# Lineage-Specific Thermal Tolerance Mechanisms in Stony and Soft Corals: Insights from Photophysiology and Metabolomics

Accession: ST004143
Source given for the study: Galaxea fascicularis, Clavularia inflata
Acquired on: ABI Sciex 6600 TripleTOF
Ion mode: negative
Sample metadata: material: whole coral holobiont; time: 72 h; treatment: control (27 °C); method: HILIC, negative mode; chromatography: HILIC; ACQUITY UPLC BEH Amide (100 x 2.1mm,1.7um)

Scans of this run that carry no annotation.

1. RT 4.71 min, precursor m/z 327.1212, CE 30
154.018 = 100

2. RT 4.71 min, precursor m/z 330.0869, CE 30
61.989 = 24
80.965 = 75
154.018 = 76
172.099 = 100

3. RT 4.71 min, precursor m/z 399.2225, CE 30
103.050 = 53
113.027 = 14
114.054 = 48
131.080 = 100
173.110 = 38
225.166 = 39
272.967 = 43
298.991 = 45

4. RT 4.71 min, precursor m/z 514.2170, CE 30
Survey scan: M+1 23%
154.021 = 100

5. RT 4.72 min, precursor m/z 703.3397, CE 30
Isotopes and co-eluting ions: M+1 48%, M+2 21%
643.327 = 3
703.343 = 100

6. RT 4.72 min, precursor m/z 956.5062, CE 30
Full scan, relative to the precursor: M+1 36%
956.468 = 19
956.494 = 42
956.520 = 100

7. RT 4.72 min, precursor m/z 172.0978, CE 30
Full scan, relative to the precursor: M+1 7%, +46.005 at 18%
71.016 = 100

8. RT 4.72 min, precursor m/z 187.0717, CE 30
99.007 = 100

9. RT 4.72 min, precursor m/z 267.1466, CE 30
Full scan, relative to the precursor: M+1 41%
59.015 = 29
61.991 = 45
110.073 = 100
124.006 = 21

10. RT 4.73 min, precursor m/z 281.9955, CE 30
124.009 = 100
161.991 = 12

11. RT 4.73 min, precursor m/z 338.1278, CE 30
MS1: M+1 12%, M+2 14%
58.996 = 65
128.038 = 27
248.974 = 100
248.988 = 57

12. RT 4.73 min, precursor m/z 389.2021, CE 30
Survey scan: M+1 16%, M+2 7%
71.016 = 8
88.038 = 9
130.095 = 75
315.178 = 100
345.174 = 70

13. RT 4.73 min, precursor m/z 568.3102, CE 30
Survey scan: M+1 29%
568.260 = 2
568.308 = 100

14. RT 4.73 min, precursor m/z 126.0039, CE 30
81.956 = 100

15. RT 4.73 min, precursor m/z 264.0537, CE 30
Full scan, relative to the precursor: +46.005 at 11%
61.989 = 45
138.055 = 100

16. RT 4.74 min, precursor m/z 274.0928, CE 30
108.040 = 19
129.016 = 62
165.041 = 47
189.039 = 100

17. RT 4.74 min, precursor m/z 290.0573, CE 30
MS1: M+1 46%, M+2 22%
46.996 = 100

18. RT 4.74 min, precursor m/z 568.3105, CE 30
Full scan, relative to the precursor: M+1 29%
568.308 = 100

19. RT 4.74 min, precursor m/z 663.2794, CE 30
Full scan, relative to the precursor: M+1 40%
504.199 = 7
619.259 = 23
619.283 = 8
663.270 = 100

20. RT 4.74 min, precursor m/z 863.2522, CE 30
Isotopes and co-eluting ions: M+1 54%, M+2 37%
863.211 = 15
863.247 = 100
863.293 = 5

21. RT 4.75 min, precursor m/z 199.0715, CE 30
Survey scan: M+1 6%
42.000 = 42
59.017 = 100
116.947 = 70

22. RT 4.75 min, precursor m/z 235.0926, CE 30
61.989 = 100
100.992 = 26
156.944 = 8

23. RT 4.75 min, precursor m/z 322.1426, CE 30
70.031 = 5
142.006 = 100
179.048 = 22

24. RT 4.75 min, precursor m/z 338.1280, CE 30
58.998 = 35
158.047 = 55
248.976 = 100

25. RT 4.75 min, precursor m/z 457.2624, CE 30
217.005 = 100

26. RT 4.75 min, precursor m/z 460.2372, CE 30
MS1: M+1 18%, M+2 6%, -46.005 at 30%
302.036 = 100
318.009 = 82
386.203 = 45
416.209 = 70
416.226 = 35

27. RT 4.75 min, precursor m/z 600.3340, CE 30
556.300 = 36
556.320 = 12
600.330 = 100

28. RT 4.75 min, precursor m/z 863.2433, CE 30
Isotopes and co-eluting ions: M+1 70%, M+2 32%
787.236 = 100
845.247 = 31

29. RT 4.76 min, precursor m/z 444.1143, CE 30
168.069 = 43
202.053 = 26
272.159 = 31
302.030 = 6
400.224 = 100
414.186 = 23
414.239 = 15

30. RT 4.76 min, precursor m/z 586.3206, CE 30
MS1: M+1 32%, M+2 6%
542.296 = 100
586.319 = 87

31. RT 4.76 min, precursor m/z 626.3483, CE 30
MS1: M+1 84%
542.304 = 8
566.259 = 14
582.305 = 11
582.323 = 5
586.314 = 21
586.340 = 11
596.332 = 55
626.350 = 100

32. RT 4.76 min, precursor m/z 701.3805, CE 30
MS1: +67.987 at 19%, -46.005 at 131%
611.263 = 31
701.390 = 100

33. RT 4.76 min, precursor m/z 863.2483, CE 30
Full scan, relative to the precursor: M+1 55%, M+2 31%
547.163 = 4
787.197 = 3
845.243 = 1
863.255 = 100

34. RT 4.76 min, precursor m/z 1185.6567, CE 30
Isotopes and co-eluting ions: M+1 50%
975.440 = 4
1185.644 = 100

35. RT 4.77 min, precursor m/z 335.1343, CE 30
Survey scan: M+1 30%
74.031 = 18
217.096 = 100
254.947 = 22

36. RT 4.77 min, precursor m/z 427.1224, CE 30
277.078 = 63
337.095 = 13
427.126 = 100

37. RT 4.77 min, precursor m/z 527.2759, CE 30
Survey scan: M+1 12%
426.224 = 23
483.235 = 17
483.258 = 100

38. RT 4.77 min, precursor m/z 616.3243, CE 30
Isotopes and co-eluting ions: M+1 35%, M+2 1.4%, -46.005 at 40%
501.216 = 4
537.225 = 4
572.289 = 18
586.336 = 4
598.269 = 9
598.312 = 13
616.328 = 100

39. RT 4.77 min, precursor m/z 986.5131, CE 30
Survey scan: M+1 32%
663.271 = 4
986.522 = 100

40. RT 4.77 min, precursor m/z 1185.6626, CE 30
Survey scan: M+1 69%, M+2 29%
341.113 = 1
957.479 = 3
1185.671 = 100

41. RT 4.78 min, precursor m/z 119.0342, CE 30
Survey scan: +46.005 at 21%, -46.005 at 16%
59.015 = 100

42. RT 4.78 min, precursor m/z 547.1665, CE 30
158.042 = 4
367.097 = 20
367.112 = 100
503.226 = 19

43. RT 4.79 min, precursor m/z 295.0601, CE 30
61.986 = 2
80.964 = 8
136.991 = 3
154.015 = 8
197.085 = 2
197.097 = 3
295.061 = 100

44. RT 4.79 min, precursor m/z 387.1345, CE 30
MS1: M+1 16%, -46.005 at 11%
59.014 = 28
126.018 = 27
238.076 = 37
238.094 = 75
272.111 = 100

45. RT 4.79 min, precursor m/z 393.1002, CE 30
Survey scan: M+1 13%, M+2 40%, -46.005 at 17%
59.014 = 100

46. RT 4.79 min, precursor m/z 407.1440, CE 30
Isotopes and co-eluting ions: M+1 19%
59.014 = 4
72.050 = 6
74.027 = 11
116.035 = 8
158.057 = 3
213.113 = 4
215.117 = 11
225.100 = 18
225.117 = 7
245.083 = 4
269.098 = 12
287.103 = 100
287.156 = 12
317.115 = 4

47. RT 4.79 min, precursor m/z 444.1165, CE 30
168.065 = 100
172.106 = 20
202.049 = 22
202.061 = 22
400.204 = 31
400.222 = 62
400.230 = 31
414.238 = 63

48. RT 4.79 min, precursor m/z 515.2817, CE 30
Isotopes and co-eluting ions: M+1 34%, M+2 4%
366.174 = 8
383.202 = 4
471.259 = 100
515.282 = 22

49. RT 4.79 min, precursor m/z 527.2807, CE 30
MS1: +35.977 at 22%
408.220 = 6
426.243 = 6
471.261 = 12
483.254 = 91
483.303 = 3
527.285 = 100

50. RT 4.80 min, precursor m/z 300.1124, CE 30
59.013 = 100
59.017 = 27
71.011 = 22
185.026 = 94
224.027 = 26

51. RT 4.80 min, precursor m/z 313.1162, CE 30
59.015 = 17
61.989 = 8
154.014 = 100

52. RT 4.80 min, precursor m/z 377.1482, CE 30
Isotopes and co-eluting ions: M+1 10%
59.016 = 78
148.048 = 52
171.074 = 14
303.149 = 75
347.121 = 100

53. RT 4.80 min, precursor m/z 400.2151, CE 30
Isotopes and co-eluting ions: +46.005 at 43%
71.010 = 12
98.998 = 57
153.015 = 53
186.121 = 78
400.211 = 100

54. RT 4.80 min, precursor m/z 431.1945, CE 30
59.015 = 28
145.099 = 58
396.149 = 72
431.197 = 100

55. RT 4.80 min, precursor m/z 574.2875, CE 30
539.251 = 100
574.286 = 92

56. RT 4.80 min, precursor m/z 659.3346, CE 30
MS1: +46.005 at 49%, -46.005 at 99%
659.344 = 100

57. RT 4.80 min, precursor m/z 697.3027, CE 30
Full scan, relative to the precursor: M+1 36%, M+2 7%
330.111 = 3
647.243 = 13
665.238 = 4
665.274 = 77
697.301 = 100

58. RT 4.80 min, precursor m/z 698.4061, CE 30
148.038 = 2
610.324 = 13
648.246 = 13
654.385 = 36
666.278 = 68
698.409 = 100

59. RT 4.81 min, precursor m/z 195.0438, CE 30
59.013 = 9
79.956 = 21
80.968 = 4
158.957 = 27
159.895 = 100
176.904 = 32

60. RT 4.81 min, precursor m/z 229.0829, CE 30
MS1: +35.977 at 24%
42.001 = 100
59.015 = 34
